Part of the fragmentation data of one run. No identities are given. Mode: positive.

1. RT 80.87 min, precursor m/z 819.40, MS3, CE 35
m/z 801.0698, 100 / 682.9175, 56 / 810.7850, 22 / 683.5510, 22 / 396.1935, 20 / 471.2855, 16 / 792.1851, 15 / 785.4954, 14 / 673.9510, 14 / 605.4808, 13 / 786.3141, 13 / 684.6455, 12 / 508.3924, 9 / 608.3115, 8 / 384.5401, 7 / 579.8591, 6 / 609.0974, 6 / 626.5097, 4 / 480.3002, 4 / 665.6532, 4 / 394.5718, 4 / 487.6966, 3

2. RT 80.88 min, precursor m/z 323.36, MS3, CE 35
m/z 305.3047, 100 / 245.2845, 51 / 247.4855, 38 / 181.1580, 36 / 134.9752, 30 / 183.1117, 24 / 169.2738, 21 / 76.1032, 20 / 307.4644, 18 / 177.2618, 17 / 267.2917, 15 / 163.2202, 15 / 265.3920, 13 / 263.4778, 11 / 130.8875, 11 / 243.0529, 11 / 197.0802, 10 / 235.1686, 9 / 148.8806, 8 / 193.0520, 8 / 125.2781, 7 / 253.2922, 7

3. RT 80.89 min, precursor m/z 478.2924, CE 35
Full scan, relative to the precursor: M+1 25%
m/z 460.2619, 100 / 337.3112, 76 / 417.0694, 4 / 263.2167, 4

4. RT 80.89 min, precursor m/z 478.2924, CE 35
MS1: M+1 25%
m/z 461.3483, 100 / 338.4129, 64 / 460.2399, 36 / 337.3401, 30 / 418.2336, 2 / 264.2350, 2

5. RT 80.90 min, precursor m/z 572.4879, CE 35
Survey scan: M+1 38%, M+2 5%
m/z 439.4969, 100 / 327.3373, 69 / 383.4109, 38 / 411.3773, 29 / 299.2686, 27 / 355.2896, 17 / 554.4571, 6 / 438.8036, 4 / 369.0590, 3 / 329.2819, 2 / 523.2652, 2

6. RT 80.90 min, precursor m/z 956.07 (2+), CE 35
m/z 819.3075, 100 / 478.2968, 64 / 683.0319, 33 / 1637.8934, 29 / 1636.8690, 26 / 937.3082, 22 / 820.1404, 20 / 1479.8312, 20 / 1364.7062, 19 / 810.2266, 15 / 1395.6603, 13 / 1480.8942, 13 / 1365.6639, 10 / 1207.7186, 10 / 1667.8458, 10 / 604.5723, 9 / 1668.8412, 9 / 622.7119, 8 / 1482.0048, 8 / 337.2814, 8 / 1243.7000, 8 / 1026.6824, 8

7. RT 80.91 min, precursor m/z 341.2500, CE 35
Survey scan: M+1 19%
m/z 323.2488, 100 / 203.1448, 4 / 156.9984, 3 / 279.2567, 3 / 299.2697, 2 / 120.9504, 2 / 305.3371, 2

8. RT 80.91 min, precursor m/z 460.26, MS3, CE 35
m/z 263.1593, 100 / 417.2478, 51 / 245.2068, 40 / 306.3661, 30 / 442.3818, 13 / 155.0477, 10 / 271.4177, 6 / 337.5658, 5 / 165.1838, 4 / 336.8806, 4 / 307.1379, 4 / 277.3660, 3 / 160.8859, 3 / 443.5218, 3 / 361.2628, 3 / 198.0980, 3 / 362.6427, 2 / 135.0982, 2 / 151.3308, 2 / 321.4429, 2 / 281.0831, 2

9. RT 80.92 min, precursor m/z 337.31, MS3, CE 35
m/z 263.2574, 100 / 319.4236, 80 / 245.3200, 57 / 175.1776, 51 / 135.0914, 48 / 161.1664, 45 / 149.0836, 39 / 121.0421, 30 / 147.0502, 28 / 163.1996, 27 / 203.1714, 25 / 189.2004, 25 / 165.0596, 23 / 156.9677, 21 / 217.1222, 21 / 132.9606, 20 / 123.0343, 19 / 130.9066, 19 / 107.1081, 17 / 179.1270, 16 / 104.9472, 15 / 207.1143, 15

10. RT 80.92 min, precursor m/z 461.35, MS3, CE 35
m/z 264.2806, 100 / 307.3934, 29 / 418.2503, 17 / 417.6233, 16 / 155.0355, 13 / 443.6181, 12 / 400.0789, 11 / 263.2155, 9 / 245.2346, 9 / 290.3326, 7 / 278.4721, 7 / 265.0599, 5 / 416.1173, 4 / 363.2792, 3 / 246.1122, 3 / 335.1007, 3 / 147.1158, 2

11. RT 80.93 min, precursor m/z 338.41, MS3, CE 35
m/z 264.2957, 100 / 246.2394, 63 / 108.1643, 48 / 222.1919, 38 / 320.4967, 36 / 164.1535, 33 / 159.1258, 30 / 178.1123, 28 / 263.1170, 27 / 204.1990, 26 / 190.1540, 25 / 280.1324, 25 / 107.0146, 24 / 149.2195, 23 / 176.3383, 22 / 133.9382, 22 / 243.4998, 21 / 302.1499, 21 / 136.1930, 17 / 144.1918, 17 / 209.0154, 13 / 260.4107, 13

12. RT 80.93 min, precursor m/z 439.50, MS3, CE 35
m/z 211.1791, 100 / 155.1074, 67 / 183.0083, 67 / 239.3207, 13 / 280.4371, 11 / 137.2299, 9 / 193.1852, 6

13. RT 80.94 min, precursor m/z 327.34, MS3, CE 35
m/z 154.9135, 100 / 99.0874, 18

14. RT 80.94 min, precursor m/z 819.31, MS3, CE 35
m/z 674.5634, 100 / 682.6834, 76 / 604.6364, 70 / 622.4205, 56 / 801.4719, 36 / 668.5481, 31 / 730.2932, 29 / 753.9073, 29 / 683.3869, 27 / 524.3688, 26 / 257.3642, 20 / 755.4234, 19 / 344.4812, 14 / 558.3892, 13 / 429.5929, 13 / 786.6963, 12 / 519.6222, 11 / 412.3599, 8 / 311.1220, 6 / 608.7549, 6 / 492.6127, 6 / 623.8597, 5

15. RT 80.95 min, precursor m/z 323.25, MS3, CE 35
m/z 305.3534, 100 / 197.1252, 25 / 245.3892, 23 / 183.1194, 23 / 163.2467, 20 / 151.3131, 16 / 209.1123, 15 / 277.2826, 14 / 267.2718, 13 / 175.1334, 12 / 287.4603, 11 / 294.9862, 11 / 156.9261, 11 / 247.3295, 10 / 269.0281, 10 / 139.1091, 9 / 253.2605, 9 / 142.9940, 9 / 184.9945, 8 / 243.4569, 8 / 281.2795, 8 / 198.9551, 7

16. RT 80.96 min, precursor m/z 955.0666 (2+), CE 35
m/z 819.2536, 100 / 683.0596, 47 / 1637.0408, 39 / 1364.6580, 34 / 1479.8856, 28 / 1638.0328, 27 / 1906.4978, 25 / 810.1470, 23 / 1480.9025, 21 / 1907.1443, 20 / 801.2783, 19 / 1365.8035, 19 / 1669.0535, 18 / 1667.9368, 17 / 1207.6130, 14 / 1123.5099, 13 / 1140.7212, 13 / 937.6895, 12 / 626.3702, 12 / 1243.6346, 11 / 613.4080, 10 / 936.8281, 10

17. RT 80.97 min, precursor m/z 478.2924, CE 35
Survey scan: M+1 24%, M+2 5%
m/z 460.2672, 100 / 461.2695, 89 / 337.3028, 81 / 338.4153, 70 / 263.2779, 5 / 418.1618, 5 / 417.1452, 4 / 264.3151, 2 / 306.2262, 2

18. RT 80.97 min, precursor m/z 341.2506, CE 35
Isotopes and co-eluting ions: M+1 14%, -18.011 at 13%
m/z 323.3560, 100 / 245.0572, 4 / 175.1355, 4 / 247.2916, 3

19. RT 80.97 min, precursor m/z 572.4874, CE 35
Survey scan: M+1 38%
m/z 327.2796, 100 / 439.4480, 89 / 440.5022, 84 / 383.3881, 47 / 328.2469, 44 / 299.3008, 35 / 356.2689, 27 / 412.4339, 21 / 355.3121, 17 / 454.4048, 8 / 554.9634, 7 / 370.1349, 7 / 458.9292, 5 / 527.2350, 5 / 555.6595, 4 / 463.3940, 3 / 359.3253, 3 / 557.8782, 3 / 276.7795, 3 / 502.7669, 3 / 471.3205, 2 / 456.3683, 2

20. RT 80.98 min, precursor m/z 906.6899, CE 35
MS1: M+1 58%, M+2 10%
m/z 582.5937, 100 / 564.6329, 32 / 888.7629, 21 / 844.4883, 12 / 649.5914, 12 / 341.1686, 11 / 870.0108, 11 / 491.2733, 11 / 845.6583, 10 / 739.6622, 10 / 863.5551, 10 / 771.1086, 8 / 634.8321, 8 / 383.0089, 6 / 765.3872, 5 / 473.3601, 5 / 744.2647, 4 / 576.0825, 3 / 820.9650, 3 / 678.1484, 2

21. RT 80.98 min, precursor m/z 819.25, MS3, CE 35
m/z 683.1509, 100 / 665.0632, 30 / 801.0074, 23 / 515.5234, 18 / 470.0560, 17 / 613.4914, 15 / 801.6564, 12 / 486.2374, 10 / 589.9830, 9 / 493.0163, 9 / 742.4474, 9 / 665.9295, 8 / 611.7840, 6 / 497.2307, 5 / 724.5754, 5 / 576.9241, 3 / 788.2707, 3

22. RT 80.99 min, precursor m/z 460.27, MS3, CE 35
m/z 263.1974, 100 / 306.4001, 61 / 442.4292, 45 / 245.1922, 32 / 289.4089, 28 / 417.1565, 24 / 154.9507, 21 / 350.1871, 20 / 305.7209, 18 / 415.2468, 15 / 175.3953, 13 / 319.2775, 11 / 196.5267, 10 / 149.1298, 9 / 346.9840, 9 / 293.0789, 8 / 188.5529, 7 / 123.8960, 5 / 239.0478, 5 / 260.9484, 4 / 337.6634, 4

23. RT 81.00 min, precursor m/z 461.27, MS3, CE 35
m/z 418.1903, 100 / 263.3069, 73 / 264.2937, 53 / 443.3622, 44 / 306.4257, 23 / 154.9648, 17 / 254.0038, 14 / 316.5522, 13 / 417.1726, 12 / 194.1310, 11 / 363.3169, 11 / 175.3820, 11 / 370.7881, 10 / 307.5522, 8 / 245.2147, 8 / 246.2504, 6 / 207.2123, 5 / 278.9901, 5 / 189.9282, 5 / 281.3233, 5 / 260.2333, 4 / 335.1082, 4

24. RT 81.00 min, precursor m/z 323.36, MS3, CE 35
m/z 305.1376, 100 / 223.2841, 64 / 142.9996, 51 / 163.2079, 48 / 197.4475, 25 / 149.1971, 21 / 206.2032, 21 / 245.1359, 20 / 146.9698, 15 / 253.3708, 14 / 183.2478, 13 / 168.7289, 11 / 205.1526, 11 / 287.2919, 11 / 247.3173, 10 / 237.3298, 10 / 213.2643, 10 / 240.9244, 10 / 136.8597, 10 / 123.1855, 10 / 211.1814, 10 / 166.9628, 8

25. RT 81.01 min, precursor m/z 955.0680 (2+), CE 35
m/z 819.0001, 100 / 1871.2590, 56 / 1480.3943, 36 / 1905.3889, 24 / 1364.9122, 24 / 1637.9100, 23 / 683.2905, 22 / 1637.0140, 22 / 1667.9148, 21 / 1876.8982, 19 / 1140.4402, 17 / 1395.9738, 17 / 1909.6179, 16 / 1141.8019, 16 / 809.9648, 15 / 744.7668, 15 / 674.2913, 15 / 605.5132, 14 / 1580.9808, 13 / 749.7996, 12 / 1803.0841, 11 / 537.6181, 10

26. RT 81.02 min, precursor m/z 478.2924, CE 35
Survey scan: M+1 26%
m/z 461.3008, 100 / 338.3380, 89 / 337.2995, 46 / 460.2309, 34 / 417.0129, 4 / 418.0627, 3 / 264.2907, 2 / 263.1903, 2

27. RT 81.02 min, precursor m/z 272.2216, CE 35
m/z 254.1444, 100 / 118.0340, 39 / 226.0742, 26 / 255.0922, 5

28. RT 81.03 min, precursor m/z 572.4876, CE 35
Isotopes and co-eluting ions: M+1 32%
m/z 439.5000, 100 / 327.3871, 93 / 383.3460, 50 / 328.3434, 49 / 384.3256, 31 / 411.4283, 21 / 355.3409, 17 / 299.3130, 16 / 300.3759, 14 / 356.3721, 10 / 412.4240, 9 / 517.5715, 6 / 265.0336, 6 / 556.2303, 6 / 523.5184, 5 / 466.1588, 5 / 527.3026, 4 / 404.1742, 4 / 185.0700, 3 / 499.1412, 2 / 311.1594, 2 / 529.5278, 2

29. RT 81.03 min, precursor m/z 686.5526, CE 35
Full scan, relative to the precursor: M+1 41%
m/z 355.3008, 100 / 636.2777, 67 / 667.9933, 61 / 637.5550, 60 / 549.5358, 45 / 566.3936, 42 / 409.3452, 41 / 564.9889, 36 / 568.2233, 35 / 567.5991, 31 / 393.3945, 31 / 356.2843, 30 / 514.7616, 27 / 668.6077, 25 / 626.6906, 24 / 493.2217, 23 / 521.9104, 23 / 597.2090, 23 / 622.2296, 23 / 588.5165, 21 / 617.6260, 20 / 383.3807, 19

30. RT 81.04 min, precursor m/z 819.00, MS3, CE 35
m/z 801.1246, 100 / 608.6036, 85 / 284.5308, 41 / 755.1364, 34 / 666.0880, 31 / 394.3600, 25 / 683.0380, 22 / 344.6450, 22 / 668.2692, 20 / 611.2644, 19 / 484.2697, 13

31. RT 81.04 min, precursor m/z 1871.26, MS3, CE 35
m/z 1738.3956, 100 / 1769.6007, 82 / 1868.4684, 75 / 1817.6237, 58 / 1775.0386, 49 / 1865.5242, 42 / 1659.5004, 41 / 1827.7742, 35 / 1787.4270, 33 / 1838.4417, 28 / 1770.7479, 26 / 1774.1526, 22 / 1803.6172, 21 / 1785.5798, 19 / 1826.1993, 17 / 1795.7860, 17 / 1815.6967, 17 / 1849.3658, 15 / 1757.0378, 12 / 1739.1223, 12 / 1782.0079, 11 / 1851.6400, 10

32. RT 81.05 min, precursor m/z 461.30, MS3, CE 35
m/z 418.2725, 100 / 264.1873, 77 / 307.3876, 56 / 417.5198, 40 / 246.3702, 34 / 263.2060, 22 / 306.1674, 21 / 415.6492, 21 / 155.0076, 20 / 321.4596, 18 / 289.5396, 14 / 371.7722, 10 / 245.3404, 9 / 443.5086, 8 / 278.0309, 6 / 169.1685, 6 / 168.4304, 5 / 196.0354, 5 / 401.2738, 5 / 260.4726, 4 / 290.4795, 3

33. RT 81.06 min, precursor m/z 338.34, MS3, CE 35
m/z 320.3331, 100 / 148.1261, 100 / 246.2577, 88 / 264.1270, 83 / 118.7958, 54 / 121.0616, 54 / 162.2422, 52 / 187.2758, 51 / 176.0480, 42 / 163.8604, 34 / 107.1810, 30 / 122.9770, 22 / 150.9201, 19 / 182.2175, 18 / 236.3807, 17 / 245.3609, 17 / 145.0070, 16 / 136.2633, 16 / 160.0042, 15 / 188.9240, 14 / 284.3356, 14 / 186.0229, 13

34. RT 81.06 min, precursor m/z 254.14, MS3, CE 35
m/z 225.7047, 100 / 226.3308, 39 / 143.4137, 3 / 157.0447, 3 / 198.4509, 2

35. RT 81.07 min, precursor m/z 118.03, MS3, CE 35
m/z 71.9005, 100

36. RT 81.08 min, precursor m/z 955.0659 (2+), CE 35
m/z 819.0875, 100 / 1637.0021, 48 / 682.9139, 39 / 1365.0250, 38 / 1479.7850, 33 / 1904.4480, 33 / 1877.1155, 25 / 1283.9596, 21 / 683.5153, 21 / 1884.6898, 18 / 937.4218, 17 / 1395.8147, 16 / 1140.7297, 16 / 1480.8678, 15 / 1243.6508, 15 / 1638.0222, 14 / 882.6388, 13 / 674.2786, 12 / 1881.2665, 11 / 1123.6571, 11 / 1516.5753, 11 / 800.8828, 11

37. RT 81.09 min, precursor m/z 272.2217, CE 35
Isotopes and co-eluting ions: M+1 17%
m/z 254.0631, 100 / 117.9816, 53 / 226.0099, 25 / 254.7945, 3

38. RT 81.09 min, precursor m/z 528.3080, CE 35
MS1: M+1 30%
m/z 387.4152, 100 / 510.5260, 3 / 509.8484, 3

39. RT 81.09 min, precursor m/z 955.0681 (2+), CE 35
m/z 820.0247, 100 / 1365.4436, 25 / 683.8959, 23 / 1892.3889, 22 / 1638.9080, 21 / 1637.9519, 18 / 1887.1632, 15 / 801.8883, 15 / 1397.8998, 13 / 1899.5862, 11 / 811.0147, 10 / 1397.1877, 10 / 938.2100, 9 / 811.6395, 9 / 883.6602, 8 / 745.5228, 8 / 1669.7247, 7 / 1284.7750, 6 / 1366.0497, 6 / 1481.1696, 6 / 740.4666, 6 / 802.8173, 6

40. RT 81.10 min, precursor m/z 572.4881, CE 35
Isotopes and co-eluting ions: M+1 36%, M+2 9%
m/z 439.4529, 100 / 327.2805, 74 / 440.4837, 37 / 383.3716, 33 / 299.2876, 19 / 411.3834, 19 / 328.3650, 16 / 412.3090, 6 / 554.9688, 5 / 527.0079, 2

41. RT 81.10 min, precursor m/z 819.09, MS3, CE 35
m/z 682.9922, 100 / 698.3523, 32 / 682.3094, 20 / 791.2343, 19 / 665.4625, 18 / 613.4000, 17 / 605.0240, 17 / 809.9166, 16 / 453.3189, 15 / 489.4229, 12 / 769.6973, 11 / 242.1209, 9 / 683.7159, 8 / 361.7906, 7 / 609.3978, 7 / 783.6344, 6 / 497.4993, 4 / 717.0118, 4 / 685.3705, 4 / 438.4152, 4

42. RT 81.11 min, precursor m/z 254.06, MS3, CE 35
m/z 226.0372, 100 / 212.1870, 2 / 236.3805, 2

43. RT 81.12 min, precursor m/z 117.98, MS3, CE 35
m/z 71.9990, 100

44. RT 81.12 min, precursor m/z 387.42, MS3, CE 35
m/z 130.9034, 100 / 159.1273, 93 / 145.1542, 86 / 187.2241, 77 / 173.0952, 71 / 169.0166, 56 / 171.1871, 54 / 129.0937, 52 / 185.2459, 46 / 133.1761, 42 / 161.1571, 41 / 183.1451, 40 / 157.0515, 39 / 163.2000, 37 / 211.1331, 35 / 135.2098, 32 / 117.1475, 30 / 141.9996, 30 / 219.2869, 27 / 121.1289, 27 / 199.4355, 27 / 143.1637, 26

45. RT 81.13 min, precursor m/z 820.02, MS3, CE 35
m/z 801.9616, 100 / 684.5623, 95 / 683.5095, 53 / 468.5062, 49 / 802.7484, 43 / 627.5134, 39 / 675.8188, 39 / 783.2150, 33 / 804.7892, 31 / 699.5388, 30 / 608.9382, 21 / 754.7767, 20 / 674.4286, 19 / 588.0858, 18 / 540.5516, 17 / 325.0554, 17 / 312.1357, 17 / 623.6364, 16 / 329.2004, 16 / 758.6347, 14 / 516.1135, 14 / 613.5328, 13

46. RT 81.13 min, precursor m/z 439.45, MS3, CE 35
m/z 155.0441, 100

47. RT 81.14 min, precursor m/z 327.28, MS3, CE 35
m/z 155.2015, 100

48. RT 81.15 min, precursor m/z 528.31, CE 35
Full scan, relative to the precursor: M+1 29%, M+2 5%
m/z 387.3953, 100 / 510.2498, 4

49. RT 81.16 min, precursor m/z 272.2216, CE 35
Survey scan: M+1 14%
m/z 254.0615, 100 / 117.9287, 62 / 226.0671, 33 / 255.0795, 3

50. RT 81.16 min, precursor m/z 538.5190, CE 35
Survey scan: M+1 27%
m/z 520.4251, 100 / 521.3422, 7 / 516.0370, 5 / 373.8300, 3 / 510.3297, 3 / 401.3708, 3

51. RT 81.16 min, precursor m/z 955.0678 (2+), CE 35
m/z 819.7255, 100 / 938.4500, 27 / 1481.9717, 23 / 1857.8464, 20 / 811.3369, 18 / 622.7242, 16 / 1365.9261, 15 / 820.6252, 15 / 683.7022, 14 / 1209.7211, 14 / 665.5590, 12 / 1516.8036, 12 / 1639.1136, 12 / 1670.0179, 12 / 1124.9207, 11 / 1637.9729, 11 / 810.4115, 10 / 1366.8339, 10 / 1364.6964, 10 / 1669.2389, 9 / 1284.6078, 9 / 1141.8076, 9

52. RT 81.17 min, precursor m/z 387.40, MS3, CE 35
m/z 131.1224, 100 / 171.1429, 82 / 173.0728, 71 / 133.1351, 68 / 119.0810, 61 / 145.0948, 59 / 149.1971, 58 / 201.2278, 42 / 295.3140, 39 / 129.0039, 36 / 127.8977, 35 / 175.2085, 35 / 169.1546, 33 / 159.1559, 31 / 117.2172, 30 / 229.0209, 30 / 161.1335, 28 / 143.0830, 27 / 134.9535, 27 / 114.9066, 26 / 187.0462, 26 / 156.9117, 26

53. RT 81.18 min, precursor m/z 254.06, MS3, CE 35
m/z 226.0018, 100 / 236.4094, 2

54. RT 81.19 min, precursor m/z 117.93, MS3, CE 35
m/z 72.0022, 100

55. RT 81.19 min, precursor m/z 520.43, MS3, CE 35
m/z 264.2877, 100 / 502.6115, 44 / 396.9440, 25 / 355.2549, 12 / 490.5283, 11 / 236.1124, 10 / 272.8573, 4 / 401.6206, 3

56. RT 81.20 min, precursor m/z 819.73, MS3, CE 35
m/z 683.2606, 100 / 802.2126, 50 / 665.7090, 30 / 674.6249, 28 / 629.8627, 21 / 605.2951, 17 / 614.1453, 17 / 622.5738, 17 / 801.5980, 16 / 757.5790, 16 / 684.0034, 14 / 810.8242, 12 / 396.3313, 12 / 686.5587, 11 / 412.4008, 10 / 668.1485, 9 / 595.6896, 8 / 609.0236, 7 / 241.9440, 7 / 756.2554, 7 / 778.7479, 7 / 395.1230, 7

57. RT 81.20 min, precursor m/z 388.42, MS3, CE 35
m/z 132.0351, 100 / 225.3410, 97 / 159.0083, 94 / 370.3469, 84 / 154.9501, 75 / 175.9635, 74 / 148.2116, 72 / 276.5775, 65 / 136.1794, 61 / 202.4189, 52 / 260.0928, 51 / 185.9920, 49 / 191.3611, 49 / 172.3546, 43 / 183.1339, 43 / 184.8968, 40 / 115.1391, 40 / 147.1651, 36 / 187.9860, 36 / 149.9874, 34 / 131.1399, 27 / 173.2063, 27

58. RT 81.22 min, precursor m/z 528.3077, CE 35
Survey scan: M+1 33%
m/z 387.3477, 100 / 510.5129, 5

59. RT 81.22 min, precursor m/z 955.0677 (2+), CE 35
m/z 819.0016, 100 / 1479.8673, 58 / 1364.7850, 56 / 1637.0634, 35 / 682.9368, 34 / 1900.2303, 28 / 1283.9587, 24 / 1852.3634, 24 / 1877.8777, 20 / 810.2066, 20 / 622.5292, 20 / 935.6882, 18 / 1140.7467, 17 / 1083.8181, 17 / 790.8978, 16 / 1667.9703, 15 / 1026.3538, 15 / 1027.6204, 15 / 1877.2460, 15 / 864.7441, 14 / 1905.1692, 13 / 1515.7126, 13

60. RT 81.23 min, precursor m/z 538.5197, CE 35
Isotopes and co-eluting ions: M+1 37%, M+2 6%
m/z 520.4942, 100 / 502.5564, 5 / 427.4990, 3 / 396.8541, 3 / 184.0013, 3 / 493.2303, 3 / 479.2914, 2 / 521.2005, 2 / 497.3328, 2 / 480.8515, 2

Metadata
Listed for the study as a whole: food metagenome, blank sample
MS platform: LTQ-FT (Thermo Fisher Scientific)
Sample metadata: organism: food metagenome; food: Cheese (Parmesan)
Title: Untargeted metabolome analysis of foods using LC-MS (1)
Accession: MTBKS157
